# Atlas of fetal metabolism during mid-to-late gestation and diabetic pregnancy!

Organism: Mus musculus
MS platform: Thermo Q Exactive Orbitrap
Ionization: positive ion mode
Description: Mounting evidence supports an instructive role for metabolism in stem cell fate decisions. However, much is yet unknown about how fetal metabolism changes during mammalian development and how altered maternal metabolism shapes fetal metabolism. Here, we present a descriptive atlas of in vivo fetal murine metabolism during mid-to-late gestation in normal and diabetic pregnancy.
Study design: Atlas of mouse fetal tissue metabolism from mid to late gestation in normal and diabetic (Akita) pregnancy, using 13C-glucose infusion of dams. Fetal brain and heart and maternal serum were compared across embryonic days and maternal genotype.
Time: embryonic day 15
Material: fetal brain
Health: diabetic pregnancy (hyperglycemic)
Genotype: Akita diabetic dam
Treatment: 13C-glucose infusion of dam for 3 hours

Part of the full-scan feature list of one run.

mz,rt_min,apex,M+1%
204.1572,4.48,1.7e5,-
231.0733,4.48,1.5e5,-
132.1211,4.48,1.1e5,-
345.1293,4.48,9.7e4,-
132.1115,4.48,8.9e4,-
165.0858,4.48,8.3e4,-
132.0899,4.48,6.5e4,-
186.0868,4.48,6.3e4,-
295.0652,4.48,5.8e4,-
136.0754,4.48,5.4e4,-
322.1599,4.48,4.9e4,-
413.1399,4.48,4.9e4,-
257.0526,4.48,4.7e4,-
307.0924,4.48,4.4e4,-
210.0785,4.48,3.8e4,-
300.1198,4.48,2.8e4,-
217.0677,4.48,2.7e4,-
253.1285,4.48,2.4e4,-
187.0702,4.48,2.2e4,-
389.2015,4.48,2.2e4,-
387.0848,4.48,2.1e4,-
86.1178,4.48,1.8e4,-
602.3352,4.48,1.8e4,-
113.0540,4.48,1.3e4,-
132.0863,4.54,2.4e5,12
132.1058,4.54,1.7e5,-
200.1755,4.54,9.6e4,-
244.0888,4.54,9.5e4,-
353.2007,4.54,8.3e4,28
198.0868,4.54,8.1e4,-
204.1417,4.54,7.6e4,-
190.0819,4.54,6.0e4,-
197.0777,4.54,3.8e4,-
144.0552,4.54,3.2e4,-
427.1804,4.54,3.1e4,-
221.0913,4.54,2.8e4,-
366.2106,4.54,2.8e4,-
206.0895,4.54,2.6e4,-
409.0669,4.54,2.6e4,-
364.1349,4.54,2.5e4,-
285.1103,4.54,2.4e4,-
325.1694,4.54,2.4e4,-
377.1168,4.54,2.1e4,-
100.0759,4.54,2.0e4,-
180.1015,4.54,2.0e4,-
256.0959,4.54,1.8e4,-
455.2218,4.54,1.7e4,-
268.0214,4.54,1.6e4,-
325.1425,4.54,1.4e4,-
204.1305,4.59,2.2e5,-
370.2324,4.59,2.1e5,22
76.0762,4.59,1.3e5,-
175.0012,4.59,1.1e5,-
102.0664,4.59,1.0e5,-
204.1097,4.59,9.6e4,-
122.0690,4.59,8.9e4,-
206.1372,4.59,7.7e4,-
132.0917,4.59,7.3e4,-
145.0491,4.59,7.0e4,-
204.1032,4.59,6.8e4,-
112.0870,4.59,6.7e4,-
204.1382,4.59,6.2e4,-
132.0791,4.59,3.4e4,-
342.3102,4.59,3.0e4,-
100.1116,4.59,2.6e4,-
444.2686,4.59,2.5e4,-
131.0531,4.59,2.5e4,-
243.1695,4.59,2.1e4,-
260.0626,4.59,1.8e4,-
134.1058,4.65,1.8e5,-
187.1073,4.65,1.2e5,-
202.1182,4.65,9.3e4,-
134.1083,4.65,8.4e4,-
514.3105,4.65,6.4e4,-
312.1100,4.65,5.6e4,-
121.1069,4.65,5.2e4,-
205.0923,4.65,4.7e4,-
176.0654,4.65,4.4e4,-
121.0863,4.65,4.3e4,-
263.1956,4.65,3.4e4,-
334.0917,4.65,2.7e4,-
318.1302,4.65,2.7e4,-
313.1132,4.65,2.5e4,-
118.0704,4.70,2.2e5,-
186.1120,4.70,1.6e5,-
132.1083,4.70,1.1e5,-
132.0936,4.70,6.7e4,-
445.1631,4.70,3.3e4,-
432.2365,4.70,3.1e4,-
191.1020,4.70,2.4e4,-
351.2114,4.70,2.0e4,-
325.1781,4.70,1.9e4,-
86.0754,4.70,1.8e4,-
211.0683,4.75,2.0e5,-
320.1804,4.75,2.0e5,23
204.1435,4.75,5.9e4,-
172.0599,4.75,5.3e4,-
209.0682,4.75,4.6e4,-
368.1470,4.75,4.4e4,-
213.0748,4.75,2.6e4,-
